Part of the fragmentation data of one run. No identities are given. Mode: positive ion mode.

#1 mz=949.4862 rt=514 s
+++ [over 50%]: [949.484]
++ [10 to 50%]: [135.080]
+ [up to 10%]: [136.083, 145.064, 173.098, 285.146, 286.150, 325.180, 326.184, 419.223, 549.322, 550.315, 559.276, 569.289]

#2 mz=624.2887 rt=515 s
+++ [over 50%]: [622.029]
++ [10 to 50%]: [125.990, 167.999, 393.972, 515.245, 531.242, 540.004, 549.246, 591.263, 592.272, 624.289]
+ [up to 10%]: [486.198, 521.254, 550.254]

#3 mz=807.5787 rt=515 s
+++ [over 50%]: [807.580]
++ [10 to 50%]: [399.210, 400.212, 431.180, 491.261, 804.614]
+ [up to 10%]: [135.080, 227.083, 265.189, 307.219, 437.282, 805.499]

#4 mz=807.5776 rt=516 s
+++ [over 50%]: [807.579]
++ [10 to 50%]: [399.213, 491.259]
+ [up to 10%]: [121.065, 135.082, 307.229, 325.174, 492.258, 557.271, 608.431, 624.436, 803.631, 804.622, 805.489]

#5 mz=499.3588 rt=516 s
+++ [over 50%]: [499.360]
+ [up to 10%]: [124.088, 312.241]

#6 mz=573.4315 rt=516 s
+++ [over 50%]: [573.433]
+ [up to 10%]: [287.168, 362.193, 571.400]

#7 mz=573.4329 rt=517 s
+++ [over 50%]: [573.431]
+ [up to 10%]: [131.082, 362.188]

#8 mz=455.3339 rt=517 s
+++ [over 50%]: [455.333]
+ [up to 10%]: [288.135, 289.148, 378.217, 423.307]

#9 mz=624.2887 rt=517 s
+++ [over 50%]: [622.026, 624.289]
++ [10 to 50%]: [476.217, 477.225, 485.234, 503.243, 515.243, 531.239, 532.241, 549.245, 550.262, 551.263, 559.234, 605.269]

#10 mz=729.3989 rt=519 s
+++ [over 50%]: [135.080, 175.111]
++ [10 to 50%]: [133.064, 173.096, 176.116, 325.178, 459.253, 593.344]
+ [up to 10%]: [136.082, 253.121, 326.183, 399.210, 594.347, 729.407]

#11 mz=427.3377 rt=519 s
+++ [over 50%]: [427.339]
++ [10 to 50%]: [282.224]
+ [up to 10%]: [149.062, 163.079, 181.084, 227.083, 281.212, 311.225, 339.211, 374.212, 425.312]

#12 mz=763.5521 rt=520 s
+++ [over 50%]: [763.552]
++ [10 to 50%]: [399.211]
+ [up to 10%]: [133.101, 135.082, 157.100, 311.265, 400.212, 401.211, 759.604, 760.384, 760.463, 761.339, 761.472]

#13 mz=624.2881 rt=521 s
+++ [over 50%]: [622.028, 624.288]
++ [10 to 50%]: [478.231, 485.230, 503.241, 521.252, 531.238, 532.243, 533.252, 540.002, 549.247, 550.254, 551.263, 559.231]

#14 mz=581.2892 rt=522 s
+++ [over 50%]: [135.080, 581.289]
++ [10 to 50%]: [107.050, 133.064, 136.083, 161.094, 163.076, 173.094, 191.109, 285.147, 297.150, 325.181, 326.180]
+ [up to 10%]: [145.062]

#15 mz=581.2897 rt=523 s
+++ [over 50%]: [135.080, 581.291]
++ [10 to 50%]: [107.048, 131.048, 133.067, 136.084, 147.080, 161.097, 173.097, 185.091, 191.106, 297.149, 325.180]
+ [up to 10%]: [145.064]

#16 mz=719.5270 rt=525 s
+++ [over 50%]: [719.527]
++ [10 to 50%]: [191.102]
+ [up to 10%]: [177.124, 209.114, 265.174, 269.123, 277.181, 399.202, 560.442]

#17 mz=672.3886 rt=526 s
+++ [over 50%]: [135.081, 581.289]
++ [10 to 50%]: [133.066, 147.079, 173.095, 297.148, 325.181, 582.292, 672.384]
+ [up to 10%]: [121.063, 136.083, 399.208, 583.299, 669.287]

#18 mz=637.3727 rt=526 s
+++ [over 50%]: [135.081, 265.180, 635.250, 637.372]
++ [10 to 50%]: [107.049, 147.079, 149.059, 173.095, 175.112, 266.183, 283.132, 413.229, 548.246, 634.377]

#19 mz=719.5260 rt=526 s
+++ [over 50%]: [719.528]
+ [up to 10%]: [135.080, 257.227, 357.236, 399.209, 400.222, 599.359, 715.580, 716.578, 717.421]

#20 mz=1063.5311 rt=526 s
+++ [over 50%]: [135.080, 227.084]
++ [10 to 50%]: [173.097, 228.087, 229.081, 309.206, 325.180, 457.238, 511.224, 512.228, 593.345, 594.346, 795.363, 1063.527]

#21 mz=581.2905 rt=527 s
+++ [over 50%]: [135.081, 581.290]
++ [10 to 50%]: [107.049, 133.065, 136.084, 147.080, 163.075, 173.096, 191.106, 297.149, 325.180]
+ [up to 10%]: [145.065, 285.148, 326.182]

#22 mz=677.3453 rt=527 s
+++ [over 50%]: [677.345]
+ [up to 10%]: [133.065, 135.083, 136.086, 147.079, 163.075, 173.094, 581.290, 582.296, 583.295, 584.302, 674.397, 674.476, 675.500]

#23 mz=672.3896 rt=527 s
+++ [over 50%]: [135.081, 581.289]
++ [10 to 50%]: [173.096, 297.148, 325.180, 582.292, 672.387]
+ [up to 10%]: [133.064, 136.082, 147.081, 163.075, 191.107, 326.181, 583.294]

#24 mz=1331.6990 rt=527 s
+++ [over 50%]: [677.345]
++ [10 to 50%]: [678.347, 679.349]
+ [up to 10%]: [680.354, 1331.690]

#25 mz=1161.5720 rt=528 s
+++ [over 50%]: [325.179]
++ [10 to 50%]: [135.080, 163.075, 173.096, 185.098, 191.107, 203.106, 285.148, 286.149, 297.149, 326.184, 327.195, 337.181, 1161.568]

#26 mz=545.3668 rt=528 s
+++ [over 50%]: [476.222, 503.243, 521.251, 545.360]
++ [10 to 50%]: [135.080, 157.123, 221.116, 222.117, 378.225, 399.208, 435.357, 461.191, 536.223, 543.385]

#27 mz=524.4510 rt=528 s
+++ [over 50%]: [315.290, 522.595]
++ [10 to 50%]: [135.078, 175.137, 183.207, 309.283, 310.286, 316.289, 393.210, 507.421, 524.456]

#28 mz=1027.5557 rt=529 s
+++ [over 50%]: [191.107]
++ [10 to 50%]: [135.080, 173.096, 192.111, 309.206, 325.180, 475.245, 593.347, 594.352, 759.385]
+ [up to 10%]: [174.099, 326.185, 760.388, 1027.543]

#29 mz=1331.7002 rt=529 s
+++ [over 50%]: [677.345]
++ [10 to 50%]: [678.348, 679.351]
+ [up to 10%]: [135.080, 309.203, 325.178, 535.266, 678.452, 680.358, 681.414, 1331.685]

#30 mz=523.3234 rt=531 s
+++ [over 50%]: [523.323]
++ [10 to 50%]: [135.079, 147.081, 149.060, 167.082, 175.132, 309.280]
+ [up to 10%]: [115.073, 147.042, 165.054, 191.104, 243.125, 270.320, 310.278]

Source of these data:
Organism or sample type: Cyanobacteria
Mass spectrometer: maXis
Dataset: Cyanobacteria Plate 32 33 34
Repository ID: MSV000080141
